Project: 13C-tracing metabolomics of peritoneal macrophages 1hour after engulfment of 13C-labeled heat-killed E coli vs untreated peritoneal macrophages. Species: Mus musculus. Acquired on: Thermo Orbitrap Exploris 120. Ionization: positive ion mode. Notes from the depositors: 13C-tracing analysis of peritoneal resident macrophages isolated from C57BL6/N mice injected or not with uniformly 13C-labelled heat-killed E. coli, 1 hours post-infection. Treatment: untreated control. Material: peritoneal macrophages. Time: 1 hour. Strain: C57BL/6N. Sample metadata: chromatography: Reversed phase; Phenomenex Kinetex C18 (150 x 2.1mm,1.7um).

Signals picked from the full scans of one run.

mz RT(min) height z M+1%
364.342 2.61 1.9e5 1 27
563.860 2.61 7.0e4 - -
401.727 2.61 6.9e4 - -
789.548 2.61 6.8e4 - -
401.266 2.61 6.1e4 - -
512.416 2.61 5.4e5 1 30
538.868 2.61 2.8e5 2 59
536.390 2.61 1.7e5 2 39
256.263 2.61 5.9e4 - -
336.311 2.62 5.4e5 1 18
548.301 2.62 3.1e5 1 35
110.522 2.62 2.2e5 - -
541.345 2.62 8.8e4 2 85
553.256 2.62 4.1e5 1 39
531.274 2.62 3.3e5 1 33
576.332 2.62 2.9e5 1 47
111.522 2.62 1.6e5 - -
519.332 2.62 1.3e5 2 47
407.277 2.62 1.2e5 - -
344.791 2.62 7.3e4 - -
569.230 2.62 6.5e4 - -
516.854 2.63 2.5e5 2 54
514.377 2.63 1.6e5 2 52
427.246 2.63 1.4e5 - -
574.317 2.63 1.2e5 - -
112.519 2.63 6.1e4 - -
101.071 2.63 1.2e6 - -
111.092 2.63 1.2e6 - -
112.087 2.63 1.0e6 - -
153.113 2.63 7.3e5 - -
122.071 2.63 5.2e5 - -
140.082 2.63 4.6e5 - -
99.092 2.63 4.2e5 - -
138.103 2.63 4.0e5 - -
163.098 2.63 4.0e5 - -
151.098 2.63 3.9e5 - -
123.079 2.63 3.8e5 - -
113.108 2.63 3.7e5 - -
167.129 2.63 3.1e5 - -
115.050 2.63 3.1e5 - -
136.087 2.63 3.0e5 - -
494.841 2.63 3.0e5 2 52
140.118 2.63 2.9e5 - -
155.129 2.63 2.9e5 - -
74.060 2.63 2.7e5 - -
131.082 2.63 2.3e5 - -
95.061 2.63 2.3e5 - -
149.082 2.63 2.3e5 - -
129.066 2.63 2.0e5 - -
101.108 2.63 2.0e5 - -
152.118 2.63 2.0e5 - -
169.145 2.63 2.0e5 - -
125.107 2.63 1.9e5 - -
70.065 2.63 1.9e5 - -
103.087 2.63 1.8e5 - -
114.103 2.63 1.8e5 - -
142.098 2.63 1.7e5 - -
109.076 2.63 1.7e5 - -
98.072 2.63 1.7e5 - -
161.082 2.63 1.7e5 - -
194.140 2.63 1.7e5 - -
179.093 2.63 1.6e5 - -
115.087 2.63 1.6e5 - -
192.124 2.63 1.5e5 - -
72.081 2.63 1.5e5 - -
84.064 2.63 1.5e5 - -
119.082 2.63 1.4e5 - -
138.066 2.63 1.2e5 - -
497.319 2.63 1.2e5 2 60
139.098 2.63 1.2e5 - -
154.134 2.63 1.1e5 - -
142.134 2.63 1.1e5 - -
137.082 2.63 1.1e5 - -
150.103 2.63 1.1e5 - -
177.113 2.63 9.9e4 - -
179.129 2.63 9.9e4 - -
190.109 2.63 9.4e4 - -
196.156 2.63 9.2e4 - -
175.098 2.63 8.4e4 - -
108.068 2.63 8.3e4 - -
180.124 2.63 8.2e4 - -
176.093 2.63 8.1e4 - -
206.140 2.63 7.6e4 - -
96.056 2.63 7.5e4 - -
166.098 2.63 6.7e4 - -
202.109 2.63 6.3e4 - -
160.074 2.63 6.2e4 - -
84.056 2.63 6.1e4 - -
722.555 2.64 4.8e5 1 43
701.576 2.64 2.0e5 1 32
492.364 2.64 2.0e5 2 47
167.093 2.64 9.6e4 - -
148.087 2.64 6.8e4 - -
154.097 2.64 6.1e4 - -
700.573 2.65 4.7e5 - -
472.828 2.65 2.9e5 2 40
165.114 2.65 2.4e5 - -
470.350 2.65 1.7e5 2 55
475.306 2.65 1.6e5 2 49
771.514 2.65 1.5e5 - -
